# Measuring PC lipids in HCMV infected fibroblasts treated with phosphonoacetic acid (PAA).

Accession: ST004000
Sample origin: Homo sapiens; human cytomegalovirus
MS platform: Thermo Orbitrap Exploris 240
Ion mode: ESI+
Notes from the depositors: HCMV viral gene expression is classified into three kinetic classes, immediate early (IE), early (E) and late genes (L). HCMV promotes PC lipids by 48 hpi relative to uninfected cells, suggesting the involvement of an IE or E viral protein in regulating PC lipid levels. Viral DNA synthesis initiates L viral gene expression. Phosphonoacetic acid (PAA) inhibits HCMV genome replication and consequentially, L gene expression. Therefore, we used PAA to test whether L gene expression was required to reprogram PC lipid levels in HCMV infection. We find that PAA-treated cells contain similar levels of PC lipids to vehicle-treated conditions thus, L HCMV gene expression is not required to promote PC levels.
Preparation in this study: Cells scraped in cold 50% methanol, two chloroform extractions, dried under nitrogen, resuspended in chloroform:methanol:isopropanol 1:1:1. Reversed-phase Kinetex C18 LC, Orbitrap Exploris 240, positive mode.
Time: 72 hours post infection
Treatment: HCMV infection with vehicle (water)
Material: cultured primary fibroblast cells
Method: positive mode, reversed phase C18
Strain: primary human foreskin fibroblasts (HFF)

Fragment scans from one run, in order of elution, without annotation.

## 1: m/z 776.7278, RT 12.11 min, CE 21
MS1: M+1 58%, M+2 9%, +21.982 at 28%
102.1277(999);
173.0533(56);
776.7324(52);
662.1946(50);
662.2823(49);
674.3679(49);
345.1502(48);
387.7386(46);
100.1125(44)

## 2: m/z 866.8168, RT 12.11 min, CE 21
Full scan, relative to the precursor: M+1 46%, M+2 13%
866.8167(999);
230.2211(13);
408.1955(12);
444.0865(12);
542.7042(12)

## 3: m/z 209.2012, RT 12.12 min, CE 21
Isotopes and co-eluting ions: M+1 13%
209.2011(999);
149.0233(45);
167.0340(7);
135.0802(5)

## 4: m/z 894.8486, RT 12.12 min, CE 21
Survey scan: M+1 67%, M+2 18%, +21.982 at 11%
894.8496(999);
554.7554(37);
487.3610(35);
396.0899(33);
119.0490(32)

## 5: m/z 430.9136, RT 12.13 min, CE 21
158.9641(999);
430.9158(162);
60.0809(122);
64.9775(120);
98.9843(38);
311.2964(34);
103.9563(32);
240.9045(31);
398.0758(29);
156.8424(28);
265.8063(27)

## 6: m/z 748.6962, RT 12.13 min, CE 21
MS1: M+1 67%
184.0734(999);
712.3829(723);
157.9818(654);
701.1399(562);
292.9843(548);
113.0093(508)

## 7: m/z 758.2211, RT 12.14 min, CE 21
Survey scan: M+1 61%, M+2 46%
758.2213(999);
299.0619(329);
355.0698(177);
203.0852(173);
429.0880(160);
359.0279(135);
281.0506(134);
503.1079(129);
415.0369(123);
184.0730(93);
149.0447(90);
221.0846(71);
239.0952(69);
341.0179(57);
225.0429(39);
374.3025(36);
187.1230(31);
285.1817(30)

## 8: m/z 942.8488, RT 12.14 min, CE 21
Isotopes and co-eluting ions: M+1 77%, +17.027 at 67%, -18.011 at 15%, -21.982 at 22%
101.9383(999);
102.9107(813);
161.9162(731);
782.4692(690);
660.4253(662);
348.3338(658);
304.8333(589);
380.0438(572)

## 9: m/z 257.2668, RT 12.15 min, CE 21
257.2669(999);
195.0125(24);
196.0057(15);
125.0882(9);
94.9851(8);
60.9841(8);
247.8788(8);
118.8686(8)

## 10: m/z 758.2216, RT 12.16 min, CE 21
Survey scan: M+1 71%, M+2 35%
299.0619(999);
184.0736(981);
300.0626(659);
359.0281(600);
416.0385(555);
356.0694(492);
149.0454(468);
415.0358(465);
282.0521(438);
429.0887(405);
430.0888(397);
281.0516(366);
504.1075(362);
355.0719(355);
341.0200(330);
221.0844(303);
342.0193(294);
528.8802(266)

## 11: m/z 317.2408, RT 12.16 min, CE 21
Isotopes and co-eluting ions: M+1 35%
102.1278(999);
275.3206(121);
174.8764(116)

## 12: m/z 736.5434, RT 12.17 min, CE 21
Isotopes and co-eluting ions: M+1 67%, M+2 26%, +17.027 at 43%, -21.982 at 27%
736.5415(999);
663.4516(117);
607.3890(99);
551.3288(89);
495.2638(65);
101.1269(31);
341.2344(29);
637.4616(29);
287.8693(28);
320.7184(28)

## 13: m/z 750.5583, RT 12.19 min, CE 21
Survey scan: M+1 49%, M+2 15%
88.1120(999);
750.5577(545);
607.3906(15)

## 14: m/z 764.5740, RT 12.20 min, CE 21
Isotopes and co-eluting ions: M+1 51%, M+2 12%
102.1276(999);
764.5736(341);
607.3918(13)

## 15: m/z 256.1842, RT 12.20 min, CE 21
256.1841(999);
194.0093(51);
125.1074(6)

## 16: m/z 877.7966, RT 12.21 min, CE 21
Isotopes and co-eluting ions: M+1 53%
877.8020(999);
578.5217(435);
577.5192(232);
604.5372(204);
603.5330(116);
265.2535(37);
606.5522(29);
568.0514(21);
388.2962(20);
353.4292(20);
605.5463(19);
559.2723(17);
603.8038(17);
211.1433(16);
597.1425(16);
380.4455(16);
826.7059(16);
177.9969(15)

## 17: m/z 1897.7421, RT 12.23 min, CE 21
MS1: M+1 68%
647.5735(999);
1273.1611(748);
648.5768(495);
1272.1586(384);
279.2293(160);
1274.1653(86);
280.2334(27);
649.5770(23);
369.3527(18);
1897.7563(16);
1724.2352(11);
461.0996(11);
255.6139(11);
859.8131(11);
938.8560(11);
1519.6631(10);
644.6824(10);
1168.9700(10)

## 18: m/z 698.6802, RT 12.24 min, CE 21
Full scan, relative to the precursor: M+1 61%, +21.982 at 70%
74.0964(999);
295.1036(372);
221.0845(362);
329.2452(297);
225.0435(258);
239.0951(226);
149.0451(205);
299.0628(175);
652.9280(167);
345.3486(154);
301.7710(147);
182.2205(141);
229.0398(130);
179.8023(127);
180.9413(119)

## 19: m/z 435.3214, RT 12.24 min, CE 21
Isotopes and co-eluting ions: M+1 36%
203.0853(999);
435.3268(443);
223.0301(216);
183.7813(204);
208.7932(200)

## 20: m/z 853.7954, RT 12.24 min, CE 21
853.7964(999);
579.5258(400);
580.5285(366);
578.5212(226);
553.5107(203);
554.5127(145);
552.5067(143);
551.4976(89);
577.5195(55);
550.4912(52);
582.5440(46);
607.5595(42);
95.0859(41);
581.5405(38);
685.2920(29);
89.9117(28);
733.1487(26);
483.7396(26)

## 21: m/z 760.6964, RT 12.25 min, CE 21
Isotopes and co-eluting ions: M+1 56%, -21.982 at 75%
184.0733(999);
299.0622(202);
760.6929(168);
417.0348(122);
301.0605(109);
431.0871(107);
221.0837(96);
281.0505(86);
355.0712(85);
300.0628(73);
415.0381(73);
357.0693(72);
429.0884(61);
710.8718(59);
260.7621(59);
543.3334(53);
228.0587(52);
492.3990(52)

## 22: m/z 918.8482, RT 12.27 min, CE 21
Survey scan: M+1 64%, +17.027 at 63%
918.8486(999);
890.1528(5)

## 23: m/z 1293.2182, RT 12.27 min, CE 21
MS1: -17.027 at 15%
369.3514(999);
370.3550(425);
669.6349(104);
668.6337(94);
161.1326(56);
147.1168(30);
243.2110(29);
135.1168(24);
371.3572(23);
175.1479(21);
189.1637(17);
1182.8555(17);
865.0096(16);
502.5223(16);
233.2267(15);
418.4138(15);
720.3284(15);
853.7531(15)

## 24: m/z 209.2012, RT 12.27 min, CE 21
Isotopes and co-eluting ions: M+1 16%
209.2011(999);
149.0233(52);
167.0340(7)

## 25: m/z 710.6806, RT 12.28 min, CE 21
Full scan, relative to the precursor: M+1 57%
710.6777(999);
344.0188(415);
98.0782(399);
375.8319(363);
420.8249(361);
143.9897(353);
557.8762(347);
321.0527(325);
142.9178(315)

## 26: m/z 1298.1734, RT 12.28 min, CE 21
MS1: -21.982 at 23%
674.5919(999);
673.5884(910);
305.2454(103);
647.5745(83);
648.5755(83);
675.5933(30);
306.2488(25);
175.0221(19);
171.1573(17);
142.9672(16);
472.5788(15);
140.0062(15)

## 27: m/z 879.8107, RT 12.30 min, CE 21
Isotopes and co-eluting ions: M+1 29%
879.8114(999);
579.5247(420);
580.5283(296);
578.5213(249);
605.5404(222);
606.5443(194);
604.5360(90);
577.5139(69);
95.0855(32);
266.2553(25);
607.5548(20);
603.5323(19);
97.1011(18);
551.4945(16);
385.4539(14);
608.5588(13);
200.1672(11);
520.9265(11)

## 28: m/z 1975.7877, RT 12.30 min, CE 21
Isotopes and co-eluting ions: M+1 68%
673.5888(999);
674.5922(957);
1325.1921(268);
675.5957(257);
1326.1946(249);
305.2450(110);
1324.1904(79);
306.2483(36);
1327.1890(15);
369.3520(11)

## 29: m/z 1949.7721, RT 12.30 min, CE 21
673.5886(999);
674.5918(446);
1325.1937(166);
1299.1864(162);
1643.5479(94);
1298.1719(88);
307.4146(87);
228.4430(86);
1233.8284(80);
647.5738(80);
965.7005(78);
480.0036(74);
1193.2603(73)

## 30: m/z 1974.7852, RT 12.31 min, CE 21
673.5889(999);
1324.1891(248);
674.5919(76);
305.2450(75);
1325.1957(31)

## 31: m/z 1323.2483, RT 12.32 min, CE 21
673.5887(999);
305.2450(75);
370.3547(44);
369.3515(36);
371.3580(25)

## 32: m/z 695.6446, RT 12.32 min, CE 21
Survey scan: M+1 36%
102.1279(999);
458.8821(295);
455.8766(294);
530.0869(273);
227.2383(266);
574.3630(252)

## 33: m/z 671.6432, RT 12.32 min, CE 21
371.3580(999);
370.3550(519);
372.3618(424);
369.3510(306);
657.6024(162);
605.1935(139);
523.2584(135);
132.9499(119);
248.9741(118);
256.8967(116);
291.2432(115)

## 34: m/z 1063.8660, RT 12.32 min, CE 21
413.2660(999);
301.1413(44);
414.2696(37);
1063.8723(23);
539.5056(13);
156.1602(13);
1005.5128(12);
329.6526(12);
979.9728(11);
338.4169(11);
462.4857(11);
196.1965(11);
347.9553(11);
351.6501(10)

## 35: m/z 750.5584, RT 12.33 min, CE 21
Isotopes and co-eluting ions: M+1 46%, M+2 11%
88.1120(999);
750.5582(553);
607.3891(13);
663.4509(11);
551.3276(10)

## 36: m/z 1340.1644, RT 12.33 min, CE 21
690.5654(999);
689.5627(942);
203.0851(368);
271.2630(75);
626.1979(68);
235.8912(66);
1203.9973(65);
248.9647(62);
235.7427(61);
294.0349(60);
438.6623(58)

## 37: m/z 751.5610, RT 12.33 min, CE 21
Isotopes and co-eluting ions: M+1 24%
88.1121(999);
751.5614(599);
89.1155(131);
102.1279(31);
608.3951(14);
90.9043(13);
664.4593(12);
263.7928(10);
661.6608(10);
78.9281(10);
583.3789(10);
176.8841(10)

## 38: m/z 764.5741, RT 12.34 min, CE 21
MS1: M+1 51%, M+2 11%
102.1277(999);
764.5741(344);
663.4535(14);
607.3917(11)

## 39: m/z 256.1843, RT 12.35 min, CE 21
256.1841(999);
194.0093(53)

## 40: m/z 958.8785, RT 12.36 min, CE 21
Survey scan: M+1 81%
958.8856(999);
102.1278(35);
490.9680(20);
758.8431(20);
294.8022(18);
286.7483(18);
247.2339(18)

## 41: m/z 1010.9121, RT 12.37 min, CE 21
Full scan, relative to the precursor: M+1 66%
1010.9114(999);
202.0898(98);
994.4336(62);
649.5244(60);
663.4507(56)

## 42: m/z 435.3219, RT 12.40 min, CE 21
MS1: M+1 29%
435.3253(999);
128.9285(270);
176.8489(216);
200.2258(207);
398.8714(199)

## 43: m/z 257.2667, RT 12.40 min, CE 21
257.2669(999);
195.0127(29);
196.0059(12);
77.9952(8)

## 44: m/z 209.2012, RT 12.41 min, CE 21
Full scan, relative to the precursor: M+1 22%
209.2011(999);
149.0233(37);
167.0341(8);
127.1230(5)

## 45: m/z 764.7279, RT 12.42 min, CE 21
102.1276(999);
88.1120(54);
103.1310(22)

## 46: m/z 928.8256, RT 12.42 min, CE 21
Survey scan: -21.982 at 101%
630.5515(999);
629.5439(579);
607.5563(447);
114.0990(383);
604.5394(376);
203.1793(371);
359.7887(370);
271.1577(357);
138.0815(337);
154.0073(328);
588.6125(322);
506.2088(318);
109.1007(316);
143.0135(315)

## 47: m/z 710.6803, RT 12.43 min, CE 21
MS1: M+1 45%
81.1725(999);
159.2364(925);
210.3621(900);
435.5787(834);
151.2916(822);
304.0079(819);
75.5539(816);
496.6328(765);
624.6929(765);
279.4404(719)

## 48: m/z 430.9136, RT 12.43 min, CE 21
158.9640(999);
430.9150(179);
64.9775(142);
60.0807(136);
98.9843(46);
304.9152(33);
364.1853(29);
66.0111(29);
53.9659(27)

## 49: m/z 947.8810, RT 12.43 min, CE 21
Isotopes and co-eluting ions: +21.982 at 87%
102.1277(999);
123.5338(30);
129.0094(30);
222.2245(28);
171.6981(28)

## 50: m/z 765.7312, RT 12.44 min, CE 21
102.1277(999);
103.1311(147);
88.1121(75);
608.3942(12)

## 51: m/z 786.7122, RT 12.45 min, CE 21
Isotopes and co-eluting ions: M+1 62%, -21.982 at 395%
184.0732(999);
324.7105(152);
388.1330(144);
379.8482(142);
446.2738(139);
353.1659(136);
101.8658(135);
124.0448(132);
195.7964(132);
376.9191(123)

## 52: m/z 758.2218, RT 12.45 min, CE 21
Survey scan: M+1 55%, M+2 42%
758.2220(999);
299.0620(283);
415.0368(141);
281.0512(136);
359.0287(129);
503.1076(97);
429.0892(96);
341.0191(93);
355.0704(86);
221.0846(85);
184.0734(83);
149.0452(70);
239.0947(56);
80.9479(44);
285.0093(38);
295.1038(36);
219.2531(34);
344.9769(30)

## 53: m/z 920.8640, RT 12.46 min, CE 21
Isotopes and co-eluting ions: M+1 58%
920.8715(999);
102.1276(235);
186.1085(162);
107.9895(157);
691.6616(156);
253.9651(153);
407.9741(146);
169.0413(146);
168.9383(138)

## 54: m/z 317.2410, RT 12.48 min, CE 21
102.1277(999);
159.1937(139);
50.9247(137);
266.0929(128);
155.8801(125);
153.9422(111)

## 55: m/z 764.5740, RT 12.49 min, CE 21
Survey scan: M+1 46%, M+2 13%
102.1276(999);
764.5737(377);
88.1120(26);
663.4532(13)

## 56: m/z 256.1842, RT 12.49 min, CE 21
256.1841(999);
194.0093(54)

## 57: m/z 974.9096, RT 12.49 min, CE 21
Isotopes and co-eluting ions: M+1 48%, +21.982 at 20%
102.1277(999);
974.9082(561);
158.9645(80);
843.2582(31);
309.7259(30);
694.7953(30);
327.1906(28);
363.9398(28)

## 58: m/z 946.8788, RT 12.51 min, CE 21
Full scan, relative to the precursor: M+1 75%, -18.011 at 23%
946.8787(999);
696.1080(68);
576.9035(60);
543.1284(55);
556.2839(55);
555.5654(53)

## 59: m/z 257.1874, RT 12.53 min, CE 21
257.1874(999);
195.0123(24);
71.0655(14);
196.0047(14);
242.0134(11);
99.8666(11);
245.1052(10);
173.1030(10)

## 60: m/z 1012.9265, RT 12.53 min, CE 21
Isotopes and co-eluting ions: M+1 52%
1012.9251(999);
937.0406(88);
116.1519(81);
864.9268(78);
159.0544(77);
785.9656(76);
184.0736(74)

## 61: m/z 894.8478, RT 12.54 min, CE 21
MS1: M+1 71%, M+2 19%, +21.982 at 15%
894.8481(999);
436.1645(10);
127.9985(10);
372.8361(10);
183.9445(10)

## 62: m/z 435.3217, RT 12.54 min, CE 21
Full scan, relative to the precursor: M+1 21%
435.3257(999);
98.9840(272);
161.1759(268);
289.9321(251);
298.2721(240);
140.9327(222)

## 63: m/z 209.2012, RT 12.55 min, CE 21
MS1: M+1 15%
209.2010(999);
149.0232(43);
167.0339(6)

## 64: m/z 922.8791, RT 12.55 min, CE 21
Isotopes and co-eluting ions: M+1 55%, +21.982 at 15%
922.8830(999);
347.7880(29);
118.8492(28)

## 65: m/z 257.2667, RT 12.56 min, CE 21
257.2668(999);
203.0854(49);
195.0128(23);
194.0097(15);
95.1107(12);
218.2521(10);
196.0053(9);
53.9933(8)

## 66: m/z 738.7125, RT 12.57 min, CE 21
227.7868(999);
447.7995(956);
155.8038(943);
83.9201(929);
150.0211(872);
160.9728(854)

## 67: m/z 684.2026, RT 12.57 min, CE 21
684.2028(999);
429.0890(374);
359.0296(186);
355.0707(149);
341.0184(135);
221.0845(95);
239.0954(85);
225.0430(64);
370.3549(63);
299.0609(61);
73.0470(60);
149.0455(50);
369.3505(45);
444.4875(43);
349.0796(41);
281.0517(41);
556.5906(36);
89.0153(33)

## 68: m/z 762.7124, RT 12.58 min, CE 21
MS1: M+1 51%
762.7111(999);
577.5195(576);
102.1278(505);
90.0588(299);
97.1220(297);
325.2910(282);
130.9751(278);
184.0732(277);
103.0885(272);
319.8423(269);
364.1683(257);
143.9138(247);
372.9876(243);
207.1186(237)

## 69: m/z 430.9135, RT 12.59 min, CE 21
158.9640(999);
430.9149(215);
64.9775(112);
60.0809(76);
98.9842(47);
208.9532(33);
145.0130(32);
54.0712(32);
310.1250(30)

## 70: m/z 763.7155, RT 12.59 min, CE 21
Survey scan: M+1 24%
102.1276(999);
763.7144(35);
551.3229(12);
229.0613(10)

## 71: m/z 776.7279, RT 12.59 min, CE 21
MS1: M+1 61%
776.7225(999);
221.1210(753);
526.5862(727);
563.1757(681)

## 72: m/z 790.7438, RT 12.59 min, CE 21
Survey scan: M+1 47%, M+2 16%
88.1120(999);
605.5521(583);
790.7409(125);
202.0897(112);
384.9407(99);
494.5169(92);
405.7755(79);
565.8089(77);
160.2069(74);
156.8600(73);
290.7487(70)

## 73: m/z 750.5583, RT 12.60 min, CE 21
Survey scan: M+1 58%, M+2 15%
88.1120(999);
750.5580(638);
663.4524(14);
607.3912(12)

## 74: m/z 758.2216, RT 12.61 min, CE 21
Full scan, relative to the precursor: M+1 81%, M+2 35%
758.2216(999);
299.0618(305);
281.0512(161);
355.0697(149);
415.0358(143);
359.0281(142);
429.0889(137);
503.1091(126);
149.0449(100);
184.0732(75);
221.0841(74);
341.0195(57);
225.0431(45);
239.0951(41);
102.1274(29);
475.0031(29);
384.7133(28);
524.7375(26)
